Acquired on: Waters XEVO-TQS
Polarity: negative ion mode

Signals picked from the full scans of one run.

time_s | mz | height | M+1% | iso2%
506 | 803.646 | 2.6e7 | - | -
506 | 803.709 | 2.5e7 | - | -
506 | 832.390 | 1.9e7 | - | -
506 | 834.246 | 1.8e7 | - | -
506 | 832.582 | 1.7e7 | - | -
506 | 805.886 | 1.3e7 | - | -
508 | 764.338 | 2.5e7 | - | -
508 | 764.402 | 2.3e7 | - | -
508 | 764.210 | 2.3e7 | - | -
508 | 764.594 | 2.3e7 | - | -
508 | 764.466 | 2.3e7 | - | -
508 | 764.018 | 2.2e7 | - | -
508 | 764.658 | 2.2e7 | - | -
508 | 764.146 | 2.1e7 | - | -
508 | 764.082 | 2.1e7 | - | -
508 | 764.274 | 2.0e7 | - | -
508 | 459.343 | 2.0e7 | - | -
508 | 764.530 | 1.9e7 | - | -
508 | 764.722 | 1.9e7 | - | -
508 | 459.215 | 1.9e7 | - | -
508 | 764.786 | 1.5e7 | - | -
510 | 819.714 | 2.7e7 | - | -
510 | 819.010 | 2.6e7 | - | -
510 | 155.775 | 2.6e7 | - | -
510 | 158.016 | 2.5e7 | - | -
510 | 818.946 | 2.5e7 | - | -
510 | 820.098 | 2.5e7 | - | -
510 | 819.970 | 2.4e7 | - | -
510 | 156.095 | 2.4e7 | - | -
510 | 820.290 | 2.3e7 | - | -
510 | 157.888 | 2.3e7 | - | -
510 | 820.034 | 2.2e7 | - | -
510 | 792.955 | 2.2e7 | - | -
510 | 820.226 | 2.1e7 | - | -
510 | 157.504 | 2.1e7 | - | -
510 | 168.390 | 2.0e7 | - | -
510 | 158.144 | 1.8e7 | - | -
512 | 155.711 | 2.7e7 | - | -
512 | 792.890 | 2.7e7 | - | -
512 | 793.147 | 2.6e7 | - | -
512 | 793.018 | 2.6e7 | - | -
512 | 155.967 | 2.4e7 | - | -
512 | 156.159 | 2.3e7 | - | -
512 | 155.518 | 2.3e7 | - | -
512 | 155.454 | 2.1e7 | - | -
512 | 157.568 | 2.0e7 | - | -
512 | 793.403 | 1.8e7 | - | -
512 | 155.390 | 1.8e7 | - | -
512 | 136.371 | 1.7e7 | - | -
512 | 763.954 | 1.7e7 | - | -
512 | 793.531 | 1.6e7 | - | -
514 | 743.980 | 2.5e7 | - | -
514 | 793.082 | 2.2e7 | - | -
514 | 793.275 | 1.9e7 | - | -
514 | 793.211 | 1.9e7 | - | -
514 | 793.339 | 1.7e7 | - | -
514 | 793.467 | 1.4e7 | - | -
516 | 762.162 | 2.7e7 | - | -
516 | 741.868 | 2.6e7 | - | -
516 | 743.916 | 2.5e7 | - | -
516 | 762.034 | 2.3e7 | - | -
516 | 762.930 | 1.8e7 | - | -
516 | 762.866 | 1.6e7 | - | -
516 | 763.634 | 1.4e7 | - | -
516 | 744.749 | 1.3e7 | - | -
518 | 762.610 | 2.6e7 | - | -
518 | 762.098 | 2.4e7 | - | -
518 | 762.674 | 2.2e7 | - | -
518 | 763.122 | 2.1e7 | - | -
518 | 763.058 | 2.0e7 | - | -
518 | 762.738 | 2.0e7 | - | -
518 | 762.802 | 1.9e7 | - | -
518 | 761.970 | 1.9e7 | - | -
518 | 762.994 | 1.9e7 | - | -
518 | 763.506 | 1.9e7 | - | -
518 | 744.557 | 1.9e7 | - | -
518 | 763.314 | 1.8e7 | - | -
518 | 763.250 | 1.7e7 | - | -
518 | 763.378 | 1.7e7 | - | -
518 | 763.442 | 1.6e7 | - | -
518 | 763.570 | 1.5e7 | - | -
518 | 763.698 | 1.3e7 | - | -
520 | 213.023 | 1.6e7 | - | -
522 | 818.050 | 1.2e7 | - | -
524 | 61.635 | 2.7e7 | - | -
524 | 817.153 | 2.3e7 | - | -
524 | 817.409 | 2.2e7 | - | -
524 | 816.769 | 2.2e7 | - | -
524 | 817.345 | 2.2e7 | - | -
524 | 816.897 | 2.2e7 | - | -
524 | 817.217 | 2.1e7 | - | -
524 | 817.025 | 2.1e7 | - | -
524 | 817.089 | 2.1e7 | - | -
524 | 817.473 | 2.1e7 | - | -
524 | 817.281 | 2.0e7 | - | -
524 | 816.065 | 2.0e7 | - | -
524 | 817.537 | 1.9e7 | - | -
524 | 817.665 | 1.8e7 | - | -
524 | 816.961 | 1.8e7 | - | -
524 | 817.601 | 1.6e7 | - | -
524 | 816.001 | 1.6e7 | - | -
524 | 849.866 | 1.5e7 | - | -
524 | 818.242 | 1.5e7 | - | -
524 | 817.986 | 1.2e7 | - | -
526 | 745.581 | 2.5e7 | - | -
526 | 816.129 | 2.3e7 | - | -
526 | 745.069 | 2.2e7 | - | -
526 | 816.833 | 2.0e7 | - | -
526 | 62.275 | 1.8e7 | - | -
526 | 213.087 | 1.5e7 | - | -
528 | 794.299 | 2.7e7 | - | -
528 | 326.423 | 2.6e7 | - | -
528 | 745.389 | 2.4e7 | - | -
528 | 745.133 | 2.2e7 | - | -
528 | 745.645 | 2.1e7 | - | -
528 | 795.003 | 1.6e7 | - | -
528 | 794.939 | 1.6e7 | - | -
530 | 339.677 | 2.7e7 | - | -
530 | 794.363 | 2.6e7 | - | -
530 | 794.555 | 2.5e7 | - | -
530 | 794.427 | 2.4e7 | - | -
530 | 326.487 | 2.3e7 | - | -
530 | 794.619 | 2.2e7 | - | -
530 | 339.741 | 2.2e7 | - | -
530 | 311.825 | 2.2e7 | - | -
530 | 794.171 | 2.0e7 | - | -
530 | 794.747 | 1.9e7 | - | -
530 | 794.043 | 1.8e7 | - | -
530 | 795.067 | 1.8e7 | - | -
530 | 795.387 | 1.6e7 | - | -
530 | 795.323 | 1.6e7 | - | -
530 | 340.382 | 1.6e7 | - | -
530 | 326.615 | 1.6e7 | - | -
530 | 795.515 | 1.6e7 | - | -
530 | 795.579 | 1.5e7 | - | -
530 | 794.875 | 1.5e7 | - | -
530 | 340.318 | 1.5e7 | - | -
530 | 795.643 | 1.4e7 | - | -
530 | 793.979 | 1.4e7 | - | -
530 | 844.361 | 1.3e7 | - | -
530 | 844.617 | 1.2e7 | - | -
530 | 844.553 | 1.2e7 | - | -
530 | 795.707 | 1.1e7 | - | -
530 | 156.223 | 1.1e7 | - | -
532 | 312.081 | 2.8e7 | - | -
532 | 312.145 | 2.5e7 | - | -
532 | 311.889 | 2.5e7 | - | -
532 | 794.235 | 2.3e7 | - | -
532 | 311.953 | 2.2e7 | - | -
532 | 312.337 | 2.1e7 | - | -
532 | 795.259 | 1.7e7 | - | -
532 | 340.061 | 1.6e7 | - | -
532 | 312.529 | 1.5e7 | - | -
532 | 212.831 | 1.4e7 | - | -
532 | 844.297 | 1.2e7 | - | -
534 | 62.147 | 2.7e7 | - | -
534 | 311.761 | 2.6e7 | - | -
534 | 794.491 | 2.5e7 | - | -
534 | 169.415 | 2.5e7 | - | -
534 | 312.209 | 2.5e7 | - | -
534 | 312.017 | 2.4e7 | - | -
534 | 794.107 | 2.3e7 | - | -
534 | 794.683 | 2.1e7 | - | -
534 | 338.589 | 1.8e7 | - | -
534 | 747.053 | 1.6e7 | - | -
534 | 794.811 | 1.5e7 | - | -
534 | 795.451 | 1.5e7 | - | -
534 | 212.575 | 1.1e7 | - | -
536 | 326.551 | 2.1e7 | - | -
536 | 747.501 | 1.9e7 | - | -
536 | 795.131 | 1.8e7 | - | -
536 | 747.309 | 1.8e7 | - | -
536 | 339.869 | 1.8e7 | - | -
536 | 312.465 | 1.7e7 | - | -
536 | 747.437 | 1.6e7 | - | -
536 | 747.245 | 1.6e7 | - | -
536 | 747.373 | 1.6e7 | - | -
536 | 747.117 | 1.6e7 | - | -
536 | 340.446 | 1.5e7 | - | -
536 | 746.989 | 1.3e7 | - | -
536 | 747.693 | 1.2e7 | - | -
538 | 297.482 | 2.6e7 | - | -
538 | 312.273 | 2.5e7 | - | -
538 | 339.997 | 2.1e7 | - | -
538 | 297.546 | 2.0e7 | - | -
538 | 61.507 | 1.9e7 | - | -
538 | 822.659 | 1.8e7 | - | -
538 | 747.181 | 1.6e7 | - | -
538 | 340.126 | 1.6e7 | - | -
538 | 340.189 | 1.6e7 | - | -
538 | 340.510 | 1.5e7 | - | -
538 | 747.565 | 1.5e7 | - | -
538 | 327.064 | 1.4e7 | - | -
538 | 326.679 | 1.3e7 | - | -
538 | 327.128 | 1.3e7 | - | -
538 | 340.574 | 1.2e7 | - | -
538 | 847.306 | 8.8e6 | - | -
540 | 61.699 | 2.8e7 | - | -
540 | 296.649 | 2.4e7 | - | -
540 | 822.275 | 2.3e7 | - | -
540 | 822.147 | 2.3e7 | - | -
540 | 822.339 | 2.2e7 | - | -
540 | 135.410 | 2.1e7 | - | -
540 | 312.401 | 2.1e7 | - | -
540 | 296.585 | 2.0e7 | - | -
540 | 339.933 | 1.7e7 | - | -
540 | 327.256 | 1.4e7 | - | -
540 | 327.192 | 1.4e7 | - | -
540 | 327.320 | 1.4e7 | - | -
540 | 61.443 | 1.3e7 | - | -
540 | 747.629 | 1.1e7 | - | -
540 | 326.871 | 1.1e7 | - | -
540 | 326.936 | 1.1e7 | - | -
540 | 212.703 | 1.1e7 | - | -
542 | 62.211 | 2.3e7 | - | -
542 | 821.827 | 2.2e7 | - | -
542 | 822.211 | 2.2e7 | - | -
542 | 339.805 | 1.6e7 | - | -
542 | 795.195 | 1.6e7 | - | -
542 | 822.723 | 1.5e7 | - | -
542 | 822.787 | 1.4e7 | - | -
542 | 297.610 | 1.4e7 | - | -
542 | 807.359 | 1.3e7 | - | -
542 | 847.434 | 1.2e7 | - | -
542 | 822.851 | 1.1e7 | - | -
542 | 847.498 | 1.0e7 | - | -
542 | 340.638 | 1.0e7 | - | -
544 | 821.763 | 2.5e7 | - | -
544 | 822.467 | 2.4e7 | - | -
544 | 61.571 | 2.3e7 | - | -
544 | 310.544 | 2.3e7 | - | -
544 | 822.019 | 2.2e7 | - | -
544 | 822.531 | 2.0e7 | - | -
544 | 821.891 | 1.9e7 | - | -
544 | 340.254 | 1.7e7 | - | -
544 | 312.593 | 1.6e7 | - | -
544 | 820.930 | 1.4e7 | - | -
544 | 780.151 | 1.2e7 | - | -
544 | 807.423 | 1.2e7 | - | -
544 | 796.155 | 1.1e7 | - | -
544 | 847.178 | 9.2e6 | - | -
547 | 821.058 | 2.4e7 | - | -
547 | 822.403 | 2.4e7 | - | -
547 | 822.083 | 2.3e7 | - | -
547 | 826.436 | 2.1e7 | - | -
547 | 820.994 | 2.1e7 | - | -
547 | 821.955 | 1.9e7 | - | -
547 | 744.941 | 1.9e7 | - | -
547 | 826.628 | 1.9e7 | - | -
547 | 822.595 | 1.8e7 | - | -
547 | 212.895 | 1.6e7 | - | -
547 | 212.959 | 1.5e7 | - | -
547 | 807.295 | 1.5e7 | - | -
547 | 213.151 | 1.5e7 | - | -
547 | 847.626 | 1.3e7 | - | -
549 | 796.283 | 1.1e7 | - | -
551 | 826.372 | 2.1e7 | - | -
551 | 826.308 | 2.0e7 | - | -
551 | 826.244 | 1.9e7 | - | -
551 | 826.500 | 1.8e7 | - | -
551 | 826.564 | 1.8e7 | - | -
551 | 826.692 | 1.8e7 | - | -
551 | 826.180 | 1.8e7 | - | -
551 | 826.116 | 1.6e7 | - | -
551 | 807.166 | 1.5e7 | - | -
551 | 826.820 | 1.3e7 | - | -
551 | 827.076 | 1.3e7 | - | -
551 | 827.012 | 1.1e7 | - | -
551 | 826.948 | 1.1e7 | - | -
551 | 692.509 | 1.0e7 | - | -
551 | 692.573 | 1.0e7 | - | -
553 | 744.749 | 2.7e7 | - | -
553 | 744.044 | 2.6e7 | - | -
553 | 778.038 | 2.6e7 | - | -
553 | 778.999 | 2.5e7 | - | -
553 | 779.191 | 2.4e7 | - | -
553 | 779.319 | 2.4e7 | - | -
553 | 806.782 | 2.4e7 | - | -
553 | 745.005 | 2.3e7 | - | -
553 | 779.062 | 2.3e7 | - | -
553 | 778.934 | 2.3e7 | - | -
553 | 779.126 | 2.3e7 | - | -
553 | 744.813 | 2.2e7 | - | -
553 | 744.877 | 2.1e7 | - | -
553 | 777.974 | 2.0e7 | - | -
553 | 807.038 | 1.9e7 | - | -
553 | 806.974 | 1.8e7 | - | -
553 | 806.910 | 1.8e7 | - | -
553 | 829.893 | 1.7e7 | - | -
553 | 807.230 | 1.5e7 | - | -
553 | 780.023 | 1.5e7 | - | -
553 | 807.103 | 1.4e7 | - | -
553 | 780.087 | 1.2e7 | - | -
553 | 807.551 | 9.8e6 | - | -
555 | 769.332 | 2.7e7 | - | -
555 | 832.134 | 2.7e7 | - | -
555 | 792.698 | 2.4e7 | - | -
555 | 832.069 | 2.4e7 | - | -
555 | 832.390 | 2.4e7 | - | -
555 | 832.326 | 2.3e7 | - | -
555 | 769.460 | 2.3e7 | - | -
555 | 832.454 | 2.3e7 | - | -
555 | 779.383 | 2.3e7 | - | -
555 | 769.588 | 2.2e7 | - | -
555 | 832.518 | 2.1e7 | - | -
555 | 792.762 | 2.1e7 | - | -
555 | 743.852 | 1.9e7 | - | -
555 | 780.471 | 1.8e7 | - | -
555 | 832.582 | 1.8e7 | - | -
555 | 780.343 | 1.8e7 | - | -
555 | 743.788 | 1.7e7 | - | -
555 | 770.292 | 1.7e7 | - | -
555 | 770.228 | 1.7e7 | - | -
555 | 770.356 | 1.6e7 | - | -
555 | 832.646 | 1.6e7 | - | -
555 | 832.774 | 1.5e7 | - | -
555 | 832.710 | 1.5e7 | - | -
555 | 780.535 | 1.5e7 | - | -
555 | 770.100 | 1.2e7 | - | -
555 | 780.279 | 1.2e7 | - | -
557 | 835.590 | 2.7e7 | - | -
557 | 833.926 | 2.7e7 | - | -
557 | 835.655 | 2.5e7 | - | -
557 | 743.660 | 2.5e7 | - | -
557 | 835.782 | 2.2e7 | - | -
557 | 833.862 | 2.1e7 | - | -
557 | 835.847 | 1.7e7 | - | -
557 | 835.975 | 1.4e7 | - | -
557 | 836.295 | 1.3e7 | - | -
557 | 836.167 | 1.2e7 | - | -
559 | 178.828 | 1.1e7 | - | -
559 | 178.700 | 1.1e7 | - | -
559 | 178.956 | 8.3e6 | - | -
561 | 175.114 | 2.1e7 | - | -
561 | 178.764 | 1.1e7 | - | -
561 | 179.020 | 1.0e7 | - | -
561 | 179.084 | 9.8e6 | - | -
561 | 224.805 | 7.0e6 | - | -
561 | 178.380 | 6.5e6 | - | -
561 | 226.982 | 5.7e6 | - | -
561 | 224.741 | 5.6e6 | - | -
561 | 181.005 | 5.6e6 | - | -
561 | 224.933 | 5.5e6 | - | -
561 | 226.534 | 5.2e6 | - | -
561 | 180.877 | 4.9e6 | - | -
561 | 226.470 | 4.7e6 | - | -
561 | 224.421 | 4.7e6 | - | -
561 | 226.726 | 4.7e6 | - | -
561 | 224.869 | 4.6e6 | - | -
561 | 226.598 | 4.4e6 | - | -
563 | 135.026 | 2.8e7 | - | -
563 | 132.721 | 2.7e7 | - | -
563 | 133.041 | 2.6e7 | - | -
563 | 132.977 | 2.6e7 | - | -
563 | 134.642 | 2.6e7 | - | -
563 | 132.785 | 2.6e7 | - | -
563 | 132.593 | 2.5e7 | - | -
563 | 132.657 | 2.4e7 | - | -
563 | 134.578 | 2.3e7 | - | -
563 | 132.529 | 2.3e7 | - | -
563 | 135.154 | 2.3e7 | - | -
563 | 174.730 | 2.3e7 | - | -
563 | 134.450 | 2.3e7 | - | -
563 | 135.090 | 2.2e7 | - | -
563 | 174.922 | 2.2e7 | - | -
563 | 132.465 | 2.2e7 | - | -
563 | 134.386 | 2.2e7 | - | -
563 | 175.050 | 2.1e7 | - | -
563 | 174.858 | 2.0e7 | - | -
563 | 174.986 | 2.0e7 | - | -
563 | 133.105 | 1.9e7 | - | -
563 | 175.178 | 1.8e7 | - | -
563 | 133.169 | 1.8e7 | - | -
563 | 132.401 | 1.8e7 | - | -
563 | 174.666 | 1.7e7 | - | -
563 | 174.538 | 1.6e7 | - | -
563 | 136.947 | 1.4e7 | - | -
563 | 190.931 | 1.4e7 | - | -
563 | 134.322 | 1.3e7 | - | -
563 | 135.218 | 1.3e7 | - | -
563 | 137.011 | 1.3e7 | - | -
563 | 136.755 | 1.3e7 | - | -
563 | 137.075 | 1.3e7 | - | -
563 | 132.337 | 1.2e7 | - | -
563 | 136.371 | 1.2e7 | - | -
563 | 136.691 | 1.2e7 | - | -
563 | 191.123 | 1.1e7 | - | -
563 | 136.819 | 1.1e7 | - | -
563 | 135.410 | 1.1e7 | - | -
563 | 191.059 | 1.1e7 | - | -
563 | 190.995 | 1.1e7 | - | -
563 | 136.627 | 1.1e7 | - | -
563 | 136.435 | 1.0e7 | - | -
563 | 137.139 | 1.0e7 | - | -
563 | 190.739 | 1.0e7 | - | -
563 | 160.001 | 9.4e6 | - | -
563 | 159.873 | 9.3e6 | - | -
563 | 159.745 | 9.2e6 | - | -
563 | 136.499 | 9.0e6 | - | -
563 | 147.130 | 9.0e6 | - | -
